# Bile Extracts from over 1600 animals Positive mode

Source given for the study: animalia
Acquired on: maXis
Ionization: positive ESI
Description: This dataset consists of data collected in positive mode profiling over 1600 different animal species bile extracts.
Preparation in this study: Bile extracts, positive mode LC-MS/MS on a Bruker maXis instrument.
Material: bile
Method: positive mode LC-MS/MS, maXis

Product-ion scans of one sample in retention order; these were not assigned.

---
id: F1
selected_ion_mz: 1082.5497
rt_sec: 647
mass: [146.9833, 627.5140, 751.5244, 752.5157, 782.5585, 808.5806, 809.5899, 810.4587, 810.5905, 811.4434, 811.5305, 811.6047, 812.6093, 878.5788]
int: [16, 11, 32, 7, 7, 19, 12, 10, 100, 7, 13, 62, 16, 13]

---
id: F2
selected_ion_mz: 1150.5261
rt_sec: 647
mass: [184.0708, 627.5413, 751.5214, 752.5239, 782.5073, 782.5426, 782.5853, 808.5906, 810.4591, 810.5934, 811.6014, 812.6235, 878.5867, 879.5756]
int: [7, 10, 17, 9, 7, 8, 8, 20, 12, 100, 38, 9, 20, 7]

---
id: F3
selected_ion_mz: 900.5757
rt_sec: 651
mass: [146.9823, 649.5267, 650.5159, 651.5298, 773.4735, 773.5059, 774.5233, 782.5648, 810.5994, 832.4786, 832.5868, 833.5616, 833.5986, 834.5703]
int: [100, 54, 24, 17, 29, 28, 12, 16, 16, 14, 65, 23, 31, 14]

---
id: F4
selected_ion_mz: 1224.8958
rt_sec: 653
mass: [782.5713, 783.5632, 784.5565, 808.5875, 809.6053, 810.4281, 810.4907, 810.5926, 811.5992, 812.5405, 812.5926, 832.5937, 833.5593, 878.5927]
int: [42, 22, 10, 20, 11, 10, 13, 100, 43, 11, 18, 19, 9, 12]

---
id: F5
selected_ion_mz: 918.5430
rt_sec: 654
mass: [146.9857, 577.5107, 578.5320, 599.5085, 600.5077, 601.5138, 723.3967, 723.5027, 724.4982, 725.4890, 782.5688, 783.5602, 784.5390, 784.5850]
int: [83, 27, 10, 52, 18, 10, 12, 33, 19, 10, 100, 48, 11, 18]

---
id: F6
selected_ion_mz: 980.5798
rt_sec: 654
mass: [627.5340, 751.5240, 752.5191, 782.5702, 808.5817, 809.5817, 810.4396, 810.6035, 811.6066, 812.5865, 812.6328, 878.4727, 878.5818, 879.5895]
int: [11, 11, 11, 30, 10, 9, 11, 100, 62, 11, 12, 9, 19, 10]

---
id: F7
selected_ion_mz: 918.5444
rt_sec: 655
mass: [146.9825, 226.9531, 577.5106, 599.5065, 600.5035, 723.4870, 724.5004, 725.5081, 751.5352, 782.4575, 782.5662, 783.5665, 784.5715, 810.6065]
int: [61, 12, 24, 54, 18, 46, 20, 11, 11, 13, 100, 45, 11, 14]

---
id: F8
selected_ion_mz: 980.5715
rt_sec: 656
mass: [751.5290, 752.5237, 782.5764, 783.5645, 808.5438, 808.6018, 809.5674, 810.5051, 810.6050, 811.6135, 812.6099, 833.5961, 878.5129, 878.5966]
int: [12, 14, 22, 17, 10, 24, 12, 22, 100, 39, 14, 11, 11, 21]

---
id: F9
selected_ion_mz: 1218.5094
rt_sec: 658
mass: [146.9824, 184.0724, 751.5248, 752.5322, 782.5529, 808.5822, 810.5928, 811.4994, 811.5950, 812.5993, 832.5684, 833.5813, 878.5753, 879.6046]
int: [10, 12, 14, 11, 13, 19, 100, 9, 55, 11, 19, 12, 14, 10]

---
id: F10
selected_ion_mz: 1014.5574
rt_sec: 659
mass: [146.9843, 605.5511, 627.5320, 628.5303, 749.4974, 751.5200, 752.5253, 808.5872, 809.5900, 810.4505, 810.5967, 811.5996, 812.6031, 878.5856]
int: [36, 7, 18, 10, 5, 29, 16, 13, 10, 7, 100, 48, 14, 8]

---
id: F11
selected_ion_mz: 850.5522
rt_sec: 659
mass: [146.9816, 184.0734, 467.2455, 577.5109, 578.4708, 578.5165, 599.4974, 600.5026, 723.4855, 724.4975, 782.3007, 782.5686, 783.5606, 784.5677]
int: [75, 7, 7, 20, 5, 13, 59, 22, 45, 25, 5, 100, 29, 15]

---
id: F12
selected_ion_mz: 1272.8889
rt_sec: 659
mass: [751.5050, 773.4869, 782.4836, 782.5429, 808.5815, 809.5235, 809.5638, 810.5895, 811.5975, 812.6003, 832.5856, 833.5771, 878.5723, 879.5840]
int: [13, 7, 7, 13, 20, 9, 11, 100, 44, 13, 13, 11, 20, 13]

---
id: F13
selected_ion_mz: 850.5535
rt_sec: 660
mass: [146.9825, 164.9960, 184.0725, 577.5237, 599.4038, 599.5005, 600.5071, 723.4883, 724.5019, 725.4967, 782.4086, 782.5684, 783.5631, 784.5654]
int: [94, 8, 10, 31, 8, 44, 13, 46, 29, 11, 8, 100, 38, 15]

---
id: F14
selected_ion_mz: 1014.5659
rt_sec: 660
mass: [146.9847, 605.5212, 627.5287, 628.5497, 749.5092, 751.5293, 752.5272, 782.5656, 808.5869, 809.5981, 810.5977, 811.6003, 812.6069, 878.5855]
int: [33, 7, 18, 5, 6, 21, 11, 5, 18, 10, 100, 48, 12, 10]

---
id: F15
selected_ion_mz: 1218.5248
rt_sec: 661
mass: [146.9841, 184.0753, 627.5271, 751.5276, 782.5127, 782.5767, 808.5842, 810.4853, 810.6036, 811.5166, 811.6027, 812.6108, 832.5789, 833.5828]
int: [17, 19, 11, 17, 11, 16, 23, 14, 100, 14, 48, 16, 15, 16]

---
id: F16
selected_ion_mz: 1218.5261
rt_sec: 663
mass: [146.9857, 184.0725, 627.5240, 751.5279, 752.5330, 782.5825, 808.6034, 809.5834, 810.5945, 811.5982, 812.5967, 832.5934, 833.5999, 878.5927]
int: [8, 8, 9, 25, 10, 15, 12, 16, 100, 62, 17, 19, 13, 12]

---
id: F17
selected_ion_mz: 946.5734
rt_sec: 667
mass: [146.9826, 164.9925, 605.5438, 625.5142, 627.5308, 628.5361, 751.5207, 752.5246, 753.5175, 808.5660, 809.5794, 810.5953, 811.5992, 812.5986]
int: [58, 7, 10, 6, 33, 14, 48, 17, 7, 13, 7, 100, 48, 17]

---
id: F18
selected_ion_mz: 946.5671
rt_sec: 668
mass: [146.9816, 605.5443, 606.5435, 625.5087, 627.5284, 628.5244, 749.4917, 751.5215, 752.5176, 808.5788, 809.5869, 810.5909, 811.5916, 812.5992]
int: [72, 12, 6, 9, 32, 14, 8, 34, 18, 10, 7, 100, 40, 13]

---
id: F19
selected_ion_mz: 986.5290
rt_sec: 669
mass: [146.9829, 226.9545, 599.4621, 599.5081, 600.5108, 723.4823, 724.4971, 782.4780, 782.5648, 783.5612, 784.5667, 810.5869, 810.6147, 811.5914]
int: [40, 10, 16, 21, 11, 30, 16, 14, 100, 56, 15, 12, 13, 14]

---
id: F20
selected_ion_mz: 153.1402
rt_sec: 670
mass: [96.0804, 98.0922, 111.0978, 125.1072, 137.1099, 138.1102, 153.1414]
int: [4, 5, 5, 10, 5, 4, 100]

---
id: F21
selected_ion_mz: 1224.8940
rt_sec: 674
mass: [782.5674, 783.5815, 808.5870, 810.5992, 811.5828, 811.6172, 812.5903, 812.6299, 832.5146, 832.5797, 833.5917, 850.5520, 851.5630, 878.5768]
int: [28, 17, 17, 100, 24, 25, 9, 14, 10, 12, 13, 11, 9, 12]

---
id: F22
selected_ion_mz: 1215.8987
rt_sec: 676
mass: [146.9758, 184.0813, 751.5214, 773.5217, 782.5729, 808.5363, 808.5930, 809.5870, 810.5922, 811.6010, 812.6057, 832.5176, 832.5915, 833.5973]
int: [11, 12, 21, 11, 15, 9, 16, 14, 100, 45, 18, 16, 35, 15]

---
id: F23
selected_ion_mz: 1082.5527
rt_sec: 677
mass: [146.9840, 627.5334, 749.5123, 751.5224, 752.5229, 808.5873, 809.5911, 810.4716, 810.5967, 811.5225, 811.6011, 812.6030, 878.5966, 879.6075]
int: [14, 14, 6, 22, 9, 16, 9, 9, 100, 11, 53, 14, 7, 5]

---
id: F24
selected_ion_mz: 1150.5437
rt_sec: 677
mass: [146.9867, 751.5271, 782.5660, 783.5637, 808.4995, 808.5847, 809.5891, 810.4352, 810.5969, 811.5995, 812.6073, 832.5787, 878.5853, 879.5953]
int: [7, 13, 8, 7, 7, 18, 7, 4, 100, 50, 15, 6, 12, 8]

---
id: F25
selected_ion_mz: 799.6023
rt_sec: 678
mass: [146.9833, 184.0728, 185.0736, 599.4941, 613.4890, 627.5182, 628.5309, 751.5189, 782.5547, 783.5610, 788.6229, 789.6229, 796.6034, 797.5738]
int: [28, 100, 7, 7, 6, 12, 6, 13, 19, 15, 12, 7, 7, 7]

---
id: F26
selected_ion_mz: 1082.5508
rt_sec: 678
mass: [146.9824, 627.5244, 628.5288, 749.5039, 751.5208, 752.5247, 782.5693, 808.5891, 809.5814, 810.4460, 810.5980, 811.6016, 812.5953, 878.5778]
int: [14, 8, 5, 10, 22, 7, 5, 16, 11, 6, 100, 47, 11, 11]

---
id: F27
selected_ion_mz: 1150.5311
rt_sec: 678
mass: [782.5768, 808.5894, 809.5803, 810.4863, 810.5977, 811.6016, 812.5950, 832.5753, 876.5179, 876.5583, 878.5817, 879.5807, 880.5991, 946.5723]
int: [16, 13, 14, 10, 100, 40, 9, 7, 6, 6, 55, 19, 6, 8]

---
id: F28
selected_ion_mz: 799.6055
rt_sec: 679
mass: [146.9807, 184.0737, 599.4905, 613.5246, 627.5195, 628.5338, 723.4857, 724.4819, 751.5242, 752.5177, 782.5722, 783.5661, 788.5999, 796.5906]
int: [26, 100, 8, 5, 7, 5, 9, 5, 10, 5, 14, 10, 7, 7]

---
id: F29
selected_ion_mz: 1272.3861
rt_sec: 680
mass: [751.5131, 782.4896, 782.5795, 783.5826, 808.5323, 808.5961, 809.5867, 810.4383, 810.5920, 811.5903, 812.6077, 832.5695, 878.5583, 879.5950]
int: [7, 13, 15, 11, 6, 15, 9, 8, 100, 42, 16, 15, 9, 6]

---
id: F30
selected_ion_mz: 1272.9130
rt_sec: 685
mass: [782.5920, 783.5687, 808.5798, 809.6000, 810.5993, 811.5267, 811.6027, 812.5748, 812.6180, 832.5782, 833.5563, 850.5577, 878.5988, 879.5912]
int: [16, 11, 26, 10, 100, 13, 43, 13, 18, 10, 8, 9, 14, 10]

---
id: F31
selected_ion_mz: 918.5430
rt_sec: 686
mass: [146.9819, 239.2416, 577.5078, 578.5094, 599.5001, 600.4956, 723.4924, 724.4492, 724.4951, 751.5198, 782.4464, 782.5652, 783.5696, 784.5604]
int: [72, 7, 19, 8, 29, 15, 36, 11, 16, 9, 8, 100, 40, 11]

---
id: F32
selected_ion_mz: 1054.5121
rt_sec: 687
mass: [146.9803, 599.5161, 723.4889, 724.4960, 751.5467, 782.5693, 783.4895, 783.5831, 784.5825, 785.5684, 808.5902, 810.5692, 811.6083, 832.5837]
int: [22, 15, 36, 10, 9, 100, 12, 39, 10, 10, 9, 33, 18, 12]

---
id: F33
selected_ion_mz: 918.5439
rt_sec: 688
mass: [146.9838, 164.9916, 577.5255, 599.5046, 600.4959, 600.5281, 723.4965, 724.4970, 725.5007, 782.5707, 783.5792, 784.5363, 784.5838, 810.5838]
int: [75, 15, 29, 35, 16, 15, 46, 18, 10, 100, 65, 16, 13, 10]

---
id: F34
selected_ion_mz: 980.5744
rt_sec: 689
mass: [751.5132, 752.5505, 782.4975, 808.5917, 809.5806, 810.4888, 810.5999, 811.6104, 812.5124, 812.6014, 832.5626, 850.5355, 878.5884, 879.5927]
int: [13, 9, 7, 17, 12, 12, 100, 43, 11, 22, 7, 8, 23, 14]

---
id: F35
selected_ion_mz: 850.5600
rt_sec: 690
mass: [146.9830, 184.0765, 577.5145, 578.5097, 599.4995, 600.4427, 600.5055, 601.5040, 723.4938, 724.4928, 725.5108, 782.5705, 783.5736, 784.5518]
int: [100, 7, 24, 11, 58, 9, 19, 8, 82, 29, 8, 89, 44, 11]

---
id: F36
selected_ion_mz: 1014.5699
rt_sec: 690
mass: [146.9846, 226.9482, 605.5544, 627.5225, 628.5452, 749.5064, 751.5282, 752.5158, 808.5738, 809.5938, 810.5984, 811.6034, 812.6094, 879.6009]
int: [28, 8, 7, 17, 10, 6, 30, 17, 21, 8, 100, 58, 15, 7]

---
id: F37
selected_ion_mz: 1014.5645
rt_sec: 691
mass: [146.9837, 226.9503, 627.5395, 628.5375, 749.5058, 751.5287, 752.5369, 808.5898, 809.5738, 810.5990, 811.4896, 811.6013, 812.6051, 878.5942]
int: [24, 7, 16, 7, 9, 26, 13, 13, 11, 100, 6, 41, 14, 11]

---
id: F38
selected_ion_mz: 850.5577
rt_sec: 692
mass: [146.9847, 164.9968, 441.2521, 577.5220, 578.5190, 599.5061, 600.5020, 723.4954, 724.5005, 725.5151, 782.4676, 782.5691, 783.5515, 784.5735]
int: [100, 8, 6, 28, 12, 55, 20, 51, 23, 7, 14, 96, 30, 12]

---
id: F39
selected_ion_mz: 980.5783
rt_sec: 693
mass: [146.9850, 749.5302, 751.4724, 751.5298, 752.5036, 783.5736, 808.5480, 808.6063, 810.4394, 810.6049, 811.6058, 812.6077, 832.5947, 878.5933]
int: [8, 8, 15, 18, 8, 12, 12, 16, 9, 100, 52, 24, 10, 18]

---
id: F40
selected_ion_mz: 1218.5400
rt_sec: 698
mass: [146.9823, 184.0690, 749.4890, 751.5449, 782.5588, 808.5813, 808.6137, 809.5819, 810.6050, 811.6066, 812.6097, 832.5885, 878.6026, 946.5740]
int: [11, 11, 9, 15, 18, 15, 15, 13, 100, 58, 14, 26, 10, 10]

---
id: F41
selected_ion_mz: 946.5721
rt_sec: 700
mass: [146.9837, 605.5424, 625.5181, 627.5312, 628.5295, 749.5033, 751.5189, 752.5292, 753.5319, 808.5812, 809.5969, 810.6006, 811.6012, 812.6071]
int: [59, 14, 6, 29, 15, 7, 31, 15, 6, 15, 7, 100, 47, 10]

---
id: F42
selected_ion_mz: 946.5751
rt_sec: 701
mass: [146.9836, 605.5486, 606.5567, 625.5075, 626.5302, 627.5314, 628.5330, 749.4969, 751.5195, 752.5333, 808.5844, 810.5965, 811.6000, 812.6118]
int: [74, 16, 7, 11, 6, 31, 14, 11, 39, 20, 19, 100, 52, 13]

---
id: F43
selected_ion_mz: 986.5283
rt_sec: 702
mass: [146.9832, 226.9473, 577.5164, 599.5040, 600.5030, 723.4942, 751.5366, 782.3995, 782.5602, 783.5596, 784.5640, 810.5949, 811.5995, 850.5725]
int: [35, 10, 9, 18, 15, 42, 8, 12, 100, 46, 13, 14, 11, 8]

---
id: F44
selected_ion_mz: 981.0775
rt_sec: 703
mass: [723.5123, 751.5149, 780.5026, 782.5755, 808.5728, 809.5794, 810.4423, 810.5155, 810.5958, 811.5977, 812.5549, 812.6125, 878.5773, 879.5870]
int: [7, 11, 7, 21, 15, 14, 7, 16, 100, 61, 8, 25, 18, 10]

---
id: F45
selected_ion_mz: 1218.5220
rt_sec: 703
mass: [146.9852, 184.0746, 627.5297, 751.5284, 752.5193, 782.5676, 808.5690, 809.5765, 810.4966, 810.5908, 811.6052, 812.6033, 832.5791, 833.5767]
int: [14, 7, 9, 21, 9, 20, 13, 10, 18, 100, 51, 16, 21, 10]

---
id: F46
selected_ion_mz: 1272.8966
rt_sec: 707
mass: [146.9801, 751.5126, 752.5190, 782.5689, 783.5858, 808.5862, 809.6069, 810.5997, 811.4998, 811.5965, 812.6163, 833.6049, 878.5977, 879.5883]
int: [12, 15, 14, 33, 13, 13, 12, 100, 8, 46, 14, 9, 14, 8]

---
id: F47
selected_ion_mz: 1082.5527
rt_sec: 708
mass: [146.9814, 627.5330, 749.5160, 751.5285, 752.5202, 808.5488, 808.5867, 809.5950, 810.3943, 810.5983, 811.6031, 812.6095, 878.5789, 879.5848]
int: [14, 10, 6, 19, 8, 11, 19, 10, 7, 100, 50, 11, 7, 9]

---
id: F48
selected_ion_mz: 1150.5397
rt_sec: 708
mass: [146.9834, 749.5078, 751.5260, 782.5706, 808.5643, 809.5897, 810.5980, 811.6030, 812.6078, 832.5727, 876.5601, 878.5908, 879.5585, 879.6099]
int: [11, 7, 12, 10, 15, 8, 100, 44, 20, 6, 8, 21, 7, 9]

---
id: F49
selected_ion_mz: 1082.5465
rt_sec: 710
mass: [146.9706, 751.5313, 782.5797, 808.5832, 809.5884, 810.5944, 811.6042, 812.5503, 812.6068, 878.5994, 879.5670, 946.5764, 947.5992, 1082.5588]
int: [5, 10, 7, 19, 13, 100, 48, 5, 12, 24, 11, 10, 4, 4]

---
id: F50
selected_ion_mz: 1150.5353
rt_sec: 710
mass: [782.5696, 783.5746, 808.5815, 809.5809, 810.4356, 810.5970, 811.5365, 811.6044, 812.6116, 876.6087, 878.5883, 879.5731, 946.5006, 946.5882]
int: [11, 6, 18, 12, 11, 100, 9, 60, 14, 6, 46, 18, 7, 9]

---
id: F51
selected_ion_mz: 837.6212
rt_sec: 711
mass: [146.9836, 184.0750, 226.9517, 650.5184, 651.5263, 652.5680, 652.6086, 653.5446, 654.5509, 777.4999, 777.5406, 833.5800, 834.6036, 837.6305]
int: [100, 64, 15, 10, 10, 9, 9, 18, 16, 10, 16, 14, 11, 15]

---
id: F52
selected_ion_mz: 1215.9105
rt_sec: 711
mass: [782.5772, 808.5949, 809.6504, 810.5068, 810.5933, 811.5132, 811.5967, 812.5956, 832.5775, 833.5910, 878.5262, 878.5746, 879.5803, 948.5754]
int: [16, 22, 9, 17, 100, 9, 48, 12, 21, 10, 9, 19, 20, 10]

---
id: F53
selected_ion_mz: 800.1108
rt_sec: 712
mass: [146.9827, 184.0757, 627.5408, 628.5367, 751.5291, 752.5330, 782.5592, 783.5746, 784.5944, 788.6056, 796.5717, 797.5865, 798.4636, 798.5012]
int: [30, 100, 8, 6, 6, 7, 16, 10, 8, 12, 8, 7, 8, 9]

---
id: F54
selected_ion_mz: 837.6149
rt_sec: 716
mass: [146.9830, 184.0745, 226.9526, 650.5162, 651.5242, 652.5418, 652.5847, 653.5420, 654.5474, 774.5146, 777.4818, 777.5359, 778.5491, 833.5771]
int: [93, 100, 27, 44, 24, 16, 27, 32, 19, 22, 18, 28, 18, 16]

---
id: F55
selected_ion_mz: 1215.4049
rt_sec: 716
mass: [782.5739, 808.5688, 810.4797, 810.5994, 811.4969, 811.5938, 812.5997, 832.5807, 833.6038, 834.5837, 835.6797, 878.5875, 879.5848, 946.5824]
int: [18, 15, 10, 100, 10, 48, 16, 35, 9, 9, 8, 33, 15, 9]

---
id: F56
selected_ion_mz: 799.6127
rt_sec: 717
mass: [146.9849, 184.0741, 185.0784, 577.5148, 599.5087, 627.5298, 723.4616, 751.5208, 782.5593, 783.5625, 784.5704, 788.6218, 789.6169, 797.5756]
int: [34, 100, 7, 6, 8, 14, 10, 13, 17, 17, 7, 16, 6, 6]

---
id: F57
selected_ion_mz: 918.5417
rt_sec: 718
mass: [146.9816, 164.9962, 577.5085, 578.4976, 578.5330, 599.4327, 599.4994, 600.5065, 723.4862, 724.4984, 782.5677, 783.5632, 784.5441, 784.5844]
int: [60, 13, 23, 11, 15, 13, 40, 14, 35, 24, 100, 40, 10, 13]

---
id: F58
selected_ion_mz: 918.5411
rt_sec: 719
mass: [146.9836, 164.9903, 577.5010, 599.4813, 600.5145, 627.5374, 723.4910, 724.5145, 725.4902, 782.4740, 782.5686, 783.5745, 784.5695, 810.5933]
int: [90, 8, 20, 33, 16, 7, 40, 21, 12, 12, 100, 46, 13, 11]

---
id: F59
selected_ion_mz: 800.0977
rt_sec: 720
mass: [146.9820, 184.0746, 599.4921, 627.5219, 723.4926, 751.5192, 752.5262, 782.5742, 783.5516, 783.5871, 784.5546, 788.6114, 789.6168, 798.4989]
int: [25, 100, 6, 6, 6, 7, 9, 11, 5, 7, 5, 10, 8, 12]

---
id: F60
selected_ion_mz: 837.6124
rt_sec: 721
mass: [146.9836, 184.0744, 226.9538, 650.4716, 650.5222, 651.5137, 653.4950, 653.5377, 775.5236, 777.5176, 833.5944, 834.5878, 834.6110, 837.6162]
int: [100, 65, 20, 12, 20, 15, 14, 29, 12, 22, 12, 11, 11, 17]

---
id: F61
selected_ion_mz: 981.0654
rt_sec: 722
mass: [751.4932, 782.5649, 808.5646, 809.5769, 810.4792, 810.5944, 811.5039, 811.6084, 812.6039, 832.5296, 832.5914, 878.5479, 878.6032, 879.5761]
int: [9, 25, 11, 11, 14, 100, 11, 39, 21, 8, 11, 10, 10, 9]

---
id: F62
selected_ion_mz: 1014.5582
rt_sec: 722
mass: [146.9824, 605.5530, 627.5330, 628.5167, 749.5095, 751.5209, 752.5189, 808.5801, 809.5742, 810.5955, 811.5991, 812.6070, 878.5832, 879.6031]
int: [27, 6, 23, 8, 7, 25, 21, 15, 7, 100, 52, 17, 6, 5]

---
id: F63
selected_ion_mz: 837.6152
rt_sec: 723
mass: [146.9832, 184.0708, 226.9483, 631.5624, 650.5097, 652.5960, 653.5330, 654.5411, 775.5184, 776.5696, 777.5441, 833.5817, 834.5845, 837.6202]
int: [100, 82, 28, 17, 36, 16, 31, 12, 14, 13, 24, 14, 11, 16]

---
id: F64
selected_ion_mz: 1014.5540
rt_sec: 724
mass: [751.5197, 752.5250, 782.5569, 808.5741, 809.5859, 810.5936, 811.4931, 811.5928, 812.5942, 876.5627, 878.4866, 878.5793, 879.5887, 880.5790]
int: [8, 5, 5, 16, 10, 100, 6, 45, 11, 5, 5, 25, 9, 5]

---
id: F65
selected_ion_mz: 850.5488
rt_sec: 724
mass: [146.9814, 184.0730, 577.5155, 578.5090, 599.4964, 600.4963, 723.4914, 724.4935, 725.4954, 782.4012, 782.4655, 782.5619, 783.5605, 784.5757]
int: [91, 10, 30, 13, 52, 18, 57, 19, 13, 7, 16, 100, 51, 15]

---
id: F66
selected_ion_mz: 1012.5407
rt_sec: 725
mass: [146.9807, 605.5451, 627.5271, 628.5111, 751.4790, 751.5225, 752.5319, 808.5757, 809.5934, 810.4616, 810.5941, 811.5940, 812.6053, 878.5806]
int: [28, 8, 28, 6, 19, 33, 17, 18, 11, 8, 100, 47, 15, 6]

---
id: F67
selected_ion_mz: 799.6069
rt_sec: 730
mass: [146.9834, 184.0738, 185.0780, 599.4969, 605.5449, 627.5301, 723.4957, 751.5200, 752.5255, 782.5663, 783.5736, 788.6138, 789.6200, 796.5813]
int: [28, 100, 5, 7, 5, 9, 6, 13, 7, 22, 13, 14, 6, 4]

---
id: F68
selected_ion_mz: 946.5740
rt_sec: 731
mass: [146.9828, 605.5493, 606.5529, 625.5137, 627.5240, 628.5315, 749.5040, 751.5203, 752.5306, 808.5799, 809.5806, 810.5934, 811.6039, 812.6087]
int: [54, 15, 9, 10, 35, 14, 9, 48, 20, 18, 6, 100, 41, 13]

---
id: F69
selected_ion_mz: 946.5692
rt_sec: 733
mass: [146.9822, 226.9486, 472.9065, 627.5356, 751.5237, 752.5083, 808.5846, 809.5892, 810.5966, 811.5988, 812.6050, 878.5784, 879.5814]
int: [4, 3, 3, 3, 13, 4, 20, 11, 100, 46, 14, 7, 5]

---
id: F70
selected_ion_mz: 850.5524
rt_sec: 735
mass: [146.9827, 184.0761, 200.9533, 226.9520, 310.9198, 577.5153, 578.5161, 599.4999, 600.5029, 723.4932, 724.4927, 782.5677, 783.5674, 784.5828]
int: [97, 14, 13, 29, 13, 18, 12, 43, 24, 62, 25, 100, 64, 16]

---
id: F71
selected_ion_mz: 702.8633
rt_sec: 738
mass: [158.9678, 226.9526, 294.9381, 362.9240, 430.9004]
int: [25, 100, 5, 14, 4]

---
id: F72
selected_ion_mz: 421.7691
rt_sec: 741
mass: [125.0046, 163.0182, 184.0746, 203.0236, 330.0222, 333.1499, 335.1683, 337.1737, 351.1585, 353.1771, 354.1876, 355.1889, 356.1898, 376.1987]
int: [17, 54, 19, 19, 13, 11, 43, 24, 11, 12, 16, 100, 26, 14]

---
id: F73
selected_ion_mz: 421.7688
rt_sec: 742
mass: [125.0035, 163.0180, 184.0753, 189.0049, 333.1551, 335.1677, 336.1782, 337.1781, 339.2151, 351.1604, 353.1749, 354.1902, 355.1945, 356.1941]
int: [33, 36, 26, 11, 11, 50, 13, 24, 15, 15, 23, 20, 100, 24]

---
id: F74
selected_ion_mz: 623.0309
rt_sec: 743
mass: [331.9572, 393.9695, 413.9803, 415.9663, 455.9923, 457.9769, 475.9922, 477.9846, 478.9836, 539.9323, 540.0054, 541.0137, 558.0118, 623.0331]
int: [10, 21, 10, 9, 23, 11, 23, 32, 9, 9, 100, 12, 35, 78]

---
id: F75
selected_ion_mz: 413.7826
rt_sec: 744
mass: [125.0004, 163.0164, 184.0772, 216.9804, 321.2052, 337.2008, 339.2200, 340.2155, 341.2343, 342.2534, 357.2293, 358.2357, 359.2463, 362.2217]
int: [8, 10, 8, 7, 8, 14, 100, 18, 11, 4, 44, 11, 14, 6]

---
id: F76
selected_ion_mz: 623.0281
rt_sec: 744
mass: [125.9958, 331.9507, 351.9616, 393.9708, 413.9801, 415.9719, 455.9821, 475.9913, 477.9911, 539.8918, 540.0081, 541.0110, 558.0223, 623.0328]
int: [7, 11, 13, 20, 12, 20, 25, 17, 38, 7, 100, 10, 35, 91]

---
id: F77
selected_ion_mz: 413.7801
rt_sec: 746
mass: [125.0038, 163.0194, 184.0718, 321.2023, 337.2049, 338.1994, 339.2199, 340.2206, 341.2358, 357.1822, 357.2313, 358.2313, 359.2422, 362.2399]
int: [7, 19, 6, 13, 11, 5, 100, 23, 12, 5, 44, 6, 18, 5]

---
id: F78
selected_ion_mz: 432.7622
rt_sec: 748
mass: [163.0166, 184.0792, 255.9967, 274.0160, 321.2056, 339.2148, 340.2249, 341.2349, 357.1832, 357.2285, 359.1033, 359.1694, 359.2402, 375.2284]
int: [23, 20, 19, 14, 14, 100, 15, 9, 10, 22, 9, 19, 13, 9]

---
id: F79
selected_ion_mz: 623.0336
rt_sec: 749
mass: [331.9535, 351.9574, 393.9651, 413.9682, 415.9747, 455.9848, 457.9843, 475.9915, 477.9876, 478.9926, 540.0035, 541.0084, 558.0161, 623.0347]
int: [14, 9, 17, 16, 22, 22, 6, 22, 36, 7, 100, 12, 35, 97]

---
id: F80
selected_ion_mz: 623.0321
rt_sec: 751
mass: [287.9468, 331.9547, 351.9593, 393.9726, 413.9720, 415.9739, 455.9868, 457.9823, 475.9920, 477.9864, 540.0056, 541.0131, 558.0215, 623.0350]
int: [8, 12, 11, 23, 17, 17, 17, 10, 20, 44, 100, 12, 26, 92]

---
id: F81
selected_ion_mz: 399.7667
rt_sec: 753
mass: [113.9654, 115.9622, 118.9717, 131.9794, 133.9719, 148.9691, 151.9817, 331.2094, 331.9557, 339.1861, 339.2191, 340.2220, 357.2345, 395.9549]
int: [10, 22, 9, 22, 100, 10, 50, 9, 12, 16, 32, 13, 11, 9]

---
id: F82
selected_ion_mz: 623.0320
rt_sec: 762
mass: [289.9426, 331.9527, 351.9557, 393.9720, 413.9770, 415.9726, 455.9844, 457.9875, 475.9945, 477.9908, 540.0077, 541.0095, 558.0160, 623.0300]
int: [7, 14, 7, 24, 15, 17, 22, 9, 20, 43, 100, 10, 27, 87]

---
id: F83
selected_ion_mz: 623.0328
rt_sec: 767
mass: [289.9437, 331.9543, 351.9599, 393.9699, 413.9794, 415.9731, 455.9828, 457.9780, 475.9940, 477.9890, 540.0052, 541.0098, 558.0188, 623.0311]
int: [10, 13, 10, 27, 15, 17, 18, 7, 26, 40, 100, 11, 36, 91]

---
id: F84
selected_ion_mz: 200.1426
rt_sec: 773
mass: [113.9723, 125.0037, 157.0908, 170.1001, 171.1064, 172.0880, 172.1128, 175.0670, 176.0626, 176.9849, 181.1068, 191.0163, 194.9873, 200.1454]
int: [7, 5, 18, 72, 67, 7, 5, 10, 6, 6, 5, 5, 6, 100]

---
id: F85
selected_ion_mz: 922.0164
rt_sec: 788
mass: [301.1327, 302.1443, 565.9646, 635.9529, 677.9422, 922.0069]
int: [5, 4, 4, 3, 7, 100]

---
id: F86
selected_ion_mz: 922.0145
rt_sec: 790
mass: [301.1368, 451.9258, 677.9855, 789.9913, 922.0089]
int: [7, 3, 4, 5, 100]

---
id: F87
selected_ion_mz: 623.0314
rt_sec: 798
mass: [125.9937, 289.9417, 331.9542, 393.9720, 413.9772, 415.9721, 455.9879, 457.9850, 475.9944, 477.9901, 540.0069, 541.0084, 558.0167, 623.0317]
int: [7, 7, 13, 25, 14, 14, 21, 7, 23, 43, 100, 13, 34, 95]

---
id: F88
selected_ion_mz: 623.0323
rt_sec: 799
mass: [289.9413, 331.9528, 351.9597, 373.9655, 393.9700, 413.9772, 415.9734, 455.9878, 475.9934, 477.9905, 540.0063, 541.0091, 558.0162, 623.0322]
int: [6, 11, 8, 6, 25, 18, 14, 21, 23, 41, 100, 12, 35, 91]

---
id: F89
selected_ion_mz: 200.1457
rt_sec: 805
mass: [97.0711, 110.0591, 114.9470, 135.0978, 143.0761, 146.9337, 154.9595, 157.0905, 170.0986, 171.1042, 172.1187, 173.1152, 175.0665, 200.1427]
int: [5, 5, 8, 6, 19, 5, 5, 7, 71, 43, 8, 5, 7, 100]

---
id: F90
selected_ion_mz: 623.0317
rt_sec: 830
mass: [289.9474, 331.9516, 351.9575, 393.9691, 413.9751, 415.9708, 455.9874, 457.9818, 475.9925, 477.9893, 540.0066, 541.0102, 558.0157, 623.0318]
int: [8, 14, 11, 25, 16, 16, 21, 6, 24, 38, 100, 13, 33, 98]

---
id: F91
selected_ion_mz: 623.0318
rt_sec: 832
mass: [289.9442, 331.9541, 351.9606, 393.9691, 413.9781, 415.9736, 455.9848, 457.9865, 475.9941, 477.9881, 540.0062, 541.0100, 558.0176, 623.0336]
int: [7, 13, 8, 21, 13, 13, 19, 9, 22, 36, 100, 15, 31, 84]
